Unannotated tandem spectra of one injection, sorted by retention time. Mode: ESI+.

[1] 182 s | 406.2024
- low abundance (0-5%): 146.0769, 129.0873, 134.0741, 110.0589, 120.0669, 130.0509, 166.0679, 178.0952, 117.0774, 175.0774, 221.1129, 136.0600, 168.0874, 146.0417, 144.0637, 142.0768, 95.0506, 132.0659, 131.0341, 132.0867, 137.0613
- less abundant (5-30%): 102.0563, 177.0916, 124.0664, 155.0817, 111.0608, 131.0546
- abundant (30-100%): 133.0705

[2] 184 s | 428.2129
- low abundance (0-5%): 221.1131, 178.0951, 111.0604, 199.1042, 117.0771, 175.0760, 120.0664, 168.0863, 164.0862, 265.1315, 142.0753, 144.0622, 110.0585, 125.0691, 135.0747
- less abundant (5-30%): 102.0561, 124.0665, 155.0813, 146.0770, 131.0557, 134.0743
- abundant (30-100%): 133.0708, 177.0918

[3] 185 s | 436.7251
- low abundance (0-5%): 199.1023, 175.0761, 265.1336, 146.0766, 120.0671, 178.0944, 283.1437, 117.0768, 188.0815, 195.1010, 219.0959, 113.0468, 110.0596, 168.0884, 309.1548, 210.0920, 129.0873, 116.0575
- less abundant (5-30%): 155.0813, 144.0609, 221.1129, 124.0665, 134.0743, 102.0562, 131.0551, 166.0710
- abundant (30-100%): 133.0709, 177.0917

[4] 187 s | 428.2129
- low abundance (0-5%): 110.0587, 178.0948, 131.0555, 134.0735, 159.0729, 129.0875, 130.0502, 146.0436, 132.0653, 221.1130, 188.0495, 110.0478, 123.0669, 424.1615, 424.2208, 151.0806, 265.1333, 105.0580, 425.1273, 115.0726
- less abundant (5-30%): 177.0915, 102.0559, 124.0666, 120.0668, 111.0607, 155.0814, 146.0784
- abundant (30-100%): 133.0708

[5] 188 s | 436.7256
- low abundance (0-5%): 116.0578, 147.0469, 113.0469, 156.0622, 192.0800, 434.1284, 121.0519, 175.0746, 117.0783, 146.0427, 417.1176, 393.1731
- less abundant (5-30%): 103.0272, 120.0672, 155.0812, 134.0742, 131.0547, 102.0564, 221.1129, 144.0623, 110.0597, 124.0677, 129.0883, 130.0493, 136.0600, 166.0697
- abundant (30-100%): 133.0707, 177.0919

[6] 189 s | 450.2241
- low abundance (0-5%): 221.1124, 131.0552, 178.0948, 117.0781, 120.0669, 168.0883, 199.1027, 129.0875, 265.1342, 166.0704, 175.0766, 142.0755, 229.1280, 164.0846, 115.0619, 130.0494
- less abundant (5-30%): 102.0561, 155.0814, 124.0665, 146.0771, 134.0740, 111.0602
- abundant (30-100%): 133.0707, 177.0918

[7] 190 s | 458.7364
- low abundance (0-5%): 175.0761, 178.0947, 129.0871, 134.0741, 120.0673, 199.1018, 110.0587, 130.0506, 265.1332, 188.0818, 107.0369, 219.0989, 117.0782, 160.0577, 457.1889, 103.0270, 111.0595, 312.1195
- less abundant (5-30%): 144.0603, 221.1127, 155.0810, 166.0707, 124.0669, 102.0565, 131.0545, 146.0761
- abundant (30-100%): 133.0708, 177.0918

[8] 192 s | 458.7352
- low abundance (0-5%): 170.0397, 124.0655
- less abundant (5-30%): 455.1846, 120.0677, 456.1873, 102.0559, 166.0707, 155.0811, 134.0743, 129.0881, 117.0785, 113.0477, 144.0618, 221.1133, 457.1831, 130.0505, 132.0869, 265.1364, 219.0973, 457.1625, 96.0702, 320.1122, 175.0765, 181.0734, 105.0234
- abundant (30-100%): 133.0707, 177.0919, 103.0275

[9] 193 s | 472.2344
- low abundance (0-5%): 134.0739, 265.1346, 168.0881, 117.0776, 199.1025, 175.0762, 111.0599, 178.0954, 130.0511, 129.0873, 142.0758, 152.0388, 219.0974, 166.0670, 105.0574, 110.0583, 136.0606, 179.1045, 468.1951
- less abundant (5-30%): 177.0918, 102.0561, 155.0810, 124.0667, 146.0770, 221.1127, 131.0545, 120.0671
- abundant (30-100%): 133.0706

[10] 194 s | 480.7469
- low abundance (0-5%): 479.1775, 136.0606, 309.1566, 129.0872, 317.0881, 146.0771, 111.0595, 178.0961, 331.1002, 159.0754, 353.1726, 222.1175
- less abundant (5-30%): 102.0562, 110.0585, 120.0673, 221.1133, 144.0610, 155.0818, 131.0552, 124.0656, 166.0708, 103.0278, 134.0746, 117.0781, 175.0758, 199.1025
- abundant (30-100%): 133.0709, 177.0916

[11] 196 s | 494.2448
- low abundance (0-5%): 111.0601, 117.0774, 199.1024, 175.0764, 178.0947, 164.0858, 120.0664, 113.0467, 144.0607, 265.1350, 168.0878, 142.0743, 159.0834, 103.0272, 219.0969
- less abundant (5-30%): 155.0815, 124.0666, 102.0561, 146.0770, 131.0551, 221.1132, 134.0740
- abundant (30-100%): 133.0707, 177.0917

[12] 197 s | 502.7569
- low abundance (0-5%): 188.0810, 117.0777, 102.0563, 124.0675, 146.0776, 178.0946, 129.0877, 265.1338, 110.0582, 501.2045, 152.0387, 210.0926, 120.0677, 309.1551, 102.0435, 283.1411, 135.0755, 113.0468
- less abundant (5-30%): 166.0709, 144.0607, 221.1130, 155.0807, 131.0549, 199.1028, 175.0763, 134.0739
- abundant (30-100%): 133.0707, 177.0920

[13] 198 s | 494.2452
- low abundance (0-5%): 221.1139, 178.0946, 132.0660, 175.0773, 199.1016, 168.0880, 134.0738, 117.0770, 110.0592, 146.0776, 152.0398, 103.0275, 164.0887, 130.0533, 122.0664, 116.0583, 327.1667, 102.0433, 195.1006, 219.0977
- less abundant (5-30%): 177.0917, 155.0813, 124.0666, 102.0559, 131.0542, 129.0882, 120.0673
- abundant (30-100%): 133.0706

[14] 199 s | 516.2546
- low abundance (0-5%): 199.1024, 175.0761, 117.0780, 178.0949, 111.0606, 113.0466, 164.0847, 219.0974, 168.0879, 265.1343, 115.0622, 309.1544, 144.0611, 120.0672, 142.0749
- less abundant (5-30%): 155.0814, 102.0561, 124.0666, 221.1127, 134.0743, 146.0775, 131.0551
- abundant (30-100%): 133.0708, 177.0916

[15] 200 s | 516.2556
- low abundance (0-5%): 199.1021, 175.0766, 117.0778, 178.0949, 265.1331, 111.0606, 130.0504, 101.0483, 120.0666, 113.0468, 164.0865, 219.0977, 110.0591, 166.0697, 283.1430, 129.0875, 168.0873, 309.1570, 513.1841
- less abundant (5-30%): 155.0813, 102.0560, 124.0665, 146.0770, 131.0553, 134.0743, 221.1134
- abundant (30-100%): 133.0705, 177.0918

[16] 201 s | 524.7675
- low abundance (0-5%): 199.1040, 175.0764, 129.0875, 178.0949, 131.0555, 146.0774, 130.0512, 113.0469, 210.0916, 188.0812, 239.1189, 523.2073, 265.1348, 309.1552, 213.0968, 117.0780, 222.1173, 232.1020
- less abundant (5-30%): 221.1133, 103.0271, 166.0714, 144.0605, 134.0739, 155.0812, 110.0585, 120.0673
- abundant (30-100%): 133.0707, 177.0918

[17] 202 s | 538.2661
- low abundance (0-5%): 178.0952, 117.0778, 111.0605, 113.0470, 219.0979, 168.0871, 265.1334, 166.0704, 309.1551, 164.0855, 103.0269, 120.0664, 159.0831
- less abundant (5-30%): 155.0812, 124.0666, 102.0563, 221.1132, 131.0551, 146.0768, 199.1024, 134.0738, 175.0762
- abundant (30-100%): 133.0707, 177.0918

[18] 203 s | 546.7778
- low abundance (0-5%): 134.0748, 103.0270, 117.0778, 265.1347, 129.0871, 545.2227, 102.0562, 309.1558, 219.0966, 120.0678, 210.0924, 168.0870, 178.0962, 113.0462, 146.0780, 276.1246, 283.1434, 229.1277
- less abundant (5-30%): 221.1132, 144.0605, 166.0706, 155.0818, 175.0762, 131.0550, 188.0815, 199.1017
- abundant (30-100%): 133.0707, 177.0915

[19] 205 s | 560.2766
- low abundance (0-5%): 134.0740, 117.0774, 178.0954, 175.0767, 265.1345, 168.0871, 113.0470, 219.0981, 166.0706, 120.0669, 111.0596, 243.1245, 144.0602, 188.0827, 309.1547, 164.0867, 161.0989, 135.0858
- less abundant (5-30%): 155.0815, 124.0666, 221.1127, 102.0560, 199.1028, 146.0771, 131.0550
- abundant (30-100%): 133.0707, 177.0919

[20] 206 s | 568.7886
- low abundance (0-5%): 210.0926, 155.0813, 265.1352, 567.2335, 102.0557, 353.1755, 120.0662, 146.0758, 243.1237, 309.1551, 124.0665, 283.1444, 232.1017, 135.0865, 111.0595, 327.1638
- less abundant (5-30%): 221.1130, 166.0707, 144.0600, 188.0816, 175.0761, 134.0742, 131.0554, 117.0773, 199.1024, 178.0944
- abundant (30-100%): 133.0707, 177.0918

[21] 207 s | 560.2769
- low abundance (0-5%): 178.0938, 129.0869, 134.0739, 168.0870, 265.1319, 120.0656, 557.2050, 117.0772, 144.0625, 549.7585, 110.0586, 558.2739, 309.1571, 556.2449, 283.1423, 136.0466, 556.1801, 164.0840
- less abundant (5-30%): 102.0558, 155.0816, 124.0668, 131.0556, 146.0773, 175.0768, 199.1024, 221.1127
- abundant (30-100%): 133.0709, 177.0916

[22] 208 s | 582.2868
- low abundance (0-5%): 117.0777, 265.1339, 178.0954, 168.0868, 111.0606, 219.0980, 188.0811, 164.0857, 103.0275, 309.1542, 166.0709, 161.0984, 113.0464, 142.0753, 129.0882, 353.1783, 115.0623
- less abundant (5-30%): 155.0811, 102.0562, 124.0666, 221.1133, 199.1023, 131.0556, 146.0770, 175.0764, 134.0739
- abundant (30-100%): 133.0707, 177.0918

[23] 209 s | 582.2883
- low abundance (0-5%): 134.0741, 103.0275, 117.0782, 265.1339, 178.0947, 175.0761, 219.0973, 110.0591, 120.0668, 164.0867, 166.0691, 168.0876, 129.0880, 579.2068, 135.0757, 144.0614, 159.0824, 353.1773, 222.1162
- less abundant (5-30%): 155.0811, 124.0664, 102.0561, 199.1018, 221.1133, 131.0550, 146.0770
- abundant (30-100%): 133.0707, 177.0918

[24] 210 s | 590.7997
- low abundance (0-5%): 155.0814, 305.1212, 110.0587, 309.1553, 589.2531, 136.0602, 102.0543, 102.0416, 210.0940, 229.1314, 123.0668, 117.0776, 113.0464
- less abundant (5-30%): 587.2488, 103.0272, 221.1122, 131.0553, 588.2526, 134.0740, 129.0877, 199.1027, 175.0770, 265.1343, 120.0669, 166.0709, 188.0810
- abundant (30-100%): 133.0708, 177.0917

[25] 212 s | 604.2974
- low abundance (0-5%): 178.0944, 146.0771, 168.0875, 309.1551, 265.1349, 144.0612, 113.0473, 103.0273, 129.0875, 120.0669, 166.0724, 111.0608, 601.2545, 110.0589, 353.1750, 156.0842, 601.7858
- less abundant (5-30%): 155.0812, 221.1130, 199.1025, 124.0663, 175.0766, 131.0554, 134.0740, 102.0562, 117.0772
- abundant (30-100%): 133.0707, 177.0917

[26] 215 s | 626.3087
- low abundance (0-5%): 219.0993, 626.3120, 309.1473, 178.0955, 331.9165, 129.0874, 299.0769, 229.1268, 146.0776, 539.9449
- less abundant (5-30%): 622.9604, 134.0746, 155.0813, 221.1136, 131.0552, 124.0662, 117.0782, 591.2821, 102.0557, 265.1332, 175.0770, 199.1013, 327.1647, 269.9058, 103.0273
- abundant (30-100%): 621.9587, 133.0708, 177.0919

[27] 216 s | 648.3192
- low abundance (0-5%): 124.0663, 645.8107, 178.0947, 265.1342, 113.0480, 309.1562, 146.0771, 129.0883, 168.0885, 161.0988, 111.0606, 299.0768, 219.0961, 353.1765, 243.1224, 135.0756, 644.2869, 120.0689
- less abundant (5-30%): 155.0813, 221.1126, 117.0776, 134.0740, 175.0771, 199.1015, 131.0553, 102.0560
- abundant (30-100%): 133.0706, 177.0919

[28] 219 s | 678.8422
- low abundance (0-5%): 263.1093, 201.0890, 199.1016, 103.0269, 144.0606, 113.0478, 279.1111, 353.1764, 674.8088, 283.1428, 254.1145, 375.1533
- less abundant (5-30%): 221.1131, 676.2943, 677.3026, 117.0780, 129.0873, 134.0750, 155.0810, 120.0670, 265.1338, 166.0711, 393.1650, 102.0557, 131.0556
- abundant (30-100%): 133.0708, 675.2906, 177.0914

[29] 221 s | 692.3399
- low abundance (0-5%): 113.0462, 120.0669, 219.0971, 309.1564, 276.1240, 689.8293, 689.2731, 161.0980, 681.3189, 243.1240, 690.3303, 178.0952, 111.0610, 525.2295, 129.0867, 353.1769, 124.0669
- less abundant (5-30%): 221.1134, 134.0738, 199.1028, 175.0770, 102.0560, 155.0815, 265.1343, 117.0777, 131.0550
- abundant (30-100%): 133.0708, 177.0918

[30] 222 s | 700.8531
- low abundance (0-5%): 257.0823, 657.2916, 655.7355, 697.2717, 136.0618
- less abundant (5-30%): 221.1135, 276.1232, 117.0769, 175.0756, 166.0706, 120.0672, 699.2949, 188.0811, 131.0552, 265.1363, 134.0746, 102.0554, 309.1571, 102.0426, 613.2726, 129.0876, 103.0277, 195.0705, 232.1018, 425.0703, 219.0979
- abundant (30-100%): 133.0706, 177.0919

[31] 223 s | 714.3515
- low abundance (0-5%): 178.0955, 714.3537, 680.3228, 711.3364, 712.3378, 679.3276, 124.0668, 219.0972, 703.3287, 710.2680, 398.2004, 309.1541, 168.0883, 129.0889
- less abundant (5-30%): 221.1129, 134.0738, 155.0822, 117.0781, 175.0767, 265.1338, 711.8441, 415.2079, 131.0549, 199.1024, 102.0563, 120.0663
- abundant (30-100%): 133.0706, 177.0919

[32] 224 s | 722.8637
- less abundant (5-30%): 720.3142, 437.1861, 221.1121, 175.0760, 129.0878, 188.0812, 689.3403, 117.0774, 438.1873, 353.1759, 120.0665, 103.0275, 229.1245, 119.0379, 131.0565, 130.0501, 187.0829, 134.0737, 331.1310, 276.1256, 719.2349, 262.0982, 95.0381, 243.1186
- abundant (30-100%): 133.0707, 719.3128, 177.0918, 721.3243

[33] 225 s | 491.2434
- low abundance (0-5%): 219.0974, 178.0941, 111.0605, 309.1557, 120.0664, 164.0856, 222.1155, 459.2272, 190.0974, 144.0608, 113.0465, 315.1407, 152.0385, 159.0840
- less abundant (5-30%): 155.0811, 102.0559, 124.0666, 221.1129, 199.1025, 146.0767, 265.1340, 168.0881, 134.0738, 175.0760, 117.0778, 131.0557
- abundant (30-100%): 133.0706, 177.0918

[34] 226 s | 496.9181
- low abundance (0-5%): 395.1106, 493.2726, 210.0941, 144.0590, 393.1639, 203.1049, 232.1009
- less abundant (5-30%): 102.0558, 155.0817, 221.1122, 134.0741, 124.0663, 199.1032, 188.0823, 166.0690, 495.2011, 493.2353, 117.0769, 131.0551, 146.0768, 495.1687, 175.0761, 378.0862, 309.1548, 493.1464, 103.0266
- abundant (30-100%): 133.0708, 177.0915

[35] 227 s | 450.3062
- low abundance (0-5%): 404.3056, 121.0744, 348.2118, 133.0700, 134.0808, 148.0949, 330.2048, 415.2920, 405.3103, 248.1368, 262.1490, 235.1301, 434.3076, 124.0661, 248.1739, 120.0675, 234.1577, 447.2060, 123.0655, 122.0659, 109.0887, 318.2038, 177.0911, 448.2134
- less abundant (5-30%): 432.2971, 414.2888, 433.2998
- abundant (30-100%): 450.3059

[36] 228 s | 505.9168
- low abundance (0-5%): 178.0962, 152.0382, 115.0720, 131.0551, 168.0879, 227.1015, 503.2493, 210.0919, 95.0754, 190.0977, 503.1765, 114.0777, 276.1237, 502.1968, 502.2502
- less abundant (5-30%): 102.0558, 221.1129, 124.0670, 199.1035, 155.0809, 146.0765, 175.0760, 111.0604, 134.0744, 113.0465, 265.1337
- abundant (30-100%): 133.0707, 177.0915

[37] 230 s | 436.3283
- low abundance (0-5%): 419.3226, 334.2347, 134.0808, 121.0746, 248.1712, 120.0669, 234.1587, 348.2497, 400.3106, 316.2263, 220.1443, 290.2151, 304.2277, 148.0945, 135.0876, 146.0793, 335.2376, 318.2415, 330.2406, 320.2224, 190.1366, 336.2489, 174.1078, 420.3257, 276.2004, 376.2769
- less abundant (5-30%): 418.3198
- abundant (30-100%): 436.3281

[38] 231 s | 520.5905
- low abundance (0-5%): 309.1545, 156.0841, 518.1775, 353.1744, 110.0576, 175.0755, 117.0761, 144.0615, 279.8069, 517.2159, 517.2413, 276.1219, 291.1379
- less abundant (5-30%): 155.0814, 221.1134, 199.1026, 146.0777, 124.0664, 102.0558, 131.0570, 134.0734, 265.1344, 103.0271, 178.0954, 481.2061, 263.1087
- abundant (30-100%): 133.0707, 177.0915

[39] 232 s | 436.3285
- low abundance (0-5%): 419.3228, 183.1165, 334.2357, 248.1732, 134.0808, 133.0702, 121.0732, 316.2289, 234.1574, 335.2392, 348.2512, 290.2124, 95.0751, 304.2297, 318.2404, 433.1677, 105.0592, 400.3117, 120.0671, 376.2757, 230.1647, 148.0945, 220.1458, 103.0415, 320.2238, 131.0542
- less abundant (5-30%): 418.3199
- abundant (30-100%): 436.3281

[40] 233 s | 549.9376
- low abundance (0-5%): 353.1764, 309.1562, 219.0975, 503.2501, 223.1301, 239.1206, 307.1387, 529.2628, 111.0612, 113.0463, 397.1953, 168.0877, 287.1451, 107.0365
- less abundant (5-30%): 155.0811, 102.0559, 221.1128, 124.0662, 199.1018, 146.0766, 265.1354, 134.0736, 175.0757, 131.0548, 178.0945, 117.0778
- abundant (30-100%): 133.0707, 177.0918

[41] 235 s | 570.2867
- low abundance (0-5%): 168.0887, 175.0765, 178.0944, 199.1033, 123.0682, 152.1257, 210.0901, 129.0878, 121.0872, 229.1303, 103.0277, 120.0672, 122.0672, 265.1332
- less abundant (5-30%): 144.0609, 166.0710, 221.1130, 102.0565, 155.0801, 124.0658, 131.0545, 134.0733, 117.0778, 188.0805, 133.0490, 146.0765
- abundant (30-100%): 133.0705, 177.0922

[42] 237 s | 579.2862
- low abundance (0-5%): 131.0555, 175.0755, 243.1226, 111.0594, 283.1430, 577.2192, 129.0873, 351.1641, 397.1965, 321.1515, 157.0687, 577.4509, 134.0741, 188.0812, 287.1429
- less abundant (5-30%): 221.1136, 199.1021, 155.0811, 124.0662, 146.0769, 102.0564, 117.0774, 168.0876, 309.1558, 178.0946, 265.1335
- abundant (30-100%): 133.0707, 177.0916

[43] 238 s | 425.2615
- low abundance (0-5%): 176.1161, 157.1033, 97.0537, 133.0489, 137.1163, 120.0669, 225.1203, 203.0800, 130.0526, 422.3185, 177.0911, 105.0220, 101.0850, 152.0384, 116.0640, 372.0186, 121.0725, 354.0134, 137.0427, 107.0740, 197.0743
- less abundant (5-30%): 233.1483, 115.0619, 118.0805, 133.0707, 425.2631
- abundant (30-100%): 117.0777, 175.1125

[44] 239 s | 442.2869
- low abundance (0-5%): 157.1052, 177.0918, 251.1574, 439.1769, 133.0496, 156.0849, 234.1505, 349.2183, 442.2848, 440.7127, 411.1904, 101.0844, 427.2655, 438.3479, 97.0535, 224.1398
- less abundant (5-30%): 233.1482, 410.1883, 133.0703, 410.6896, 115.0624, 426.2661, 176.1162, 291.1820, 118.0811
- abundant (30-100%): 117.0776, 175.1125, 425.2623

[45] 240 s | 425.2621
- low abundance (0-5%): 425.2616, 157.1043, 99.0692, 291.1826, 101.0847, 251.1571
- less abundant (5-30%): 233.1481, 115.0623, 118.0811, 176.1160
- abundant (30-100%): 117.0777, 175.1125

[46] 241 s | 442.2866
- low abundance (0-5%): 118.0808, 251.1566, 234.1511, 157.1044, 101.0847, 442.2846, 156.0841, 349.2189, 367.2272, 193.1217, 410.1877, 99.0696, 187.1076, 410.6909
- less abundant (5-30%): 233.1476, 115.0623, 426.2648, 291.1829, 176.1159
- abundant (30-100%): 117.0776, 175.1126, 425.2621

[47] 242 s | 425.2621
- low abundance (0-5%): 176.1162, 157.1042, 425.2621, 99.0693, 101.0847, 291.1830, 234.1511
- less abundant (5-30%): 233.1477, 115.0623, 118.0809
- abundant (30-100%): 117.0776, 175.1127

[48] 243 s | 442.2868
- low abundance (0-5%): 440.3586, 234.1507, 157.1043, 251.1559, 101.0848, 99.0690, 427.2678, 159.1196, 349.2183, 177.1167
- less abundant (5-30%): 425.2618, 233.1479, 115.0621, 118.0810, 291.1824, 426.2656, 176.1164
- abundant (30-100%): 117.0776, 175.1126

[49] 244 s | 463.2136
- low abundance (0-5%): 133.0707, 446.3125, 432.7047, 224.1393, 123.0672, 129.0874, 125.0803, 144.0653, 266.1400, 209.0936, 129.0374, 141.1105, 178.0679, 143.0912, 253.1663, 300.1132, 158.9474, 444.1412, 98.0477, 105.0221, 137.1175, 227.9944, 459.1994, 460.2916
- less abundant (5-30%): 432.1990, 461.2194, 156.0827
- abundant (30-100%): 463.2135

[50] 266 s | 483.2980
- low abundance (0-5%): 118.0809, 177.0919, 176.1159, 157.1042, 173.0974, 234.1502, 102.0561, 119.0801, 481.2278, 123.1028, 479.2019, 481.1838, 120.0687, 309.1862, 101.0854, 430.0766, 479.1703, 324.0446, 139.0969
- less abundant (5-30%): 233.1476, 115.0620, 133.0706, 483.2974, 183.1181, 291.1834, 99.0693
- abundant (30-100%): 117.0778, 175.1126

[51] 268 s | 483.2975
- low abundance (0-5%): 291.1831, 157.1041, 234.1508, 99.0692, 101.0847, 133.0706, 251.1558, 159.1195, 349.2177
- less abundant (5-30%): 233.1477, 115.0622, 118.0811, 176.1152, 483.2977
- abundant (30-100%): 117.0777, 175.1124

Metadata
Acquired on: Bruker maXis II
Preparation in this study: Sec-butanol extracts of ISP2 cultures, desferrioxamine-rich fractions, LC-MS on a Bruker maXis II.
Run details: run type: medium control; medium: ISP2
Data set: Lupine rhizosphere culture collection - Streptomyces sp. S29 coculture dataset
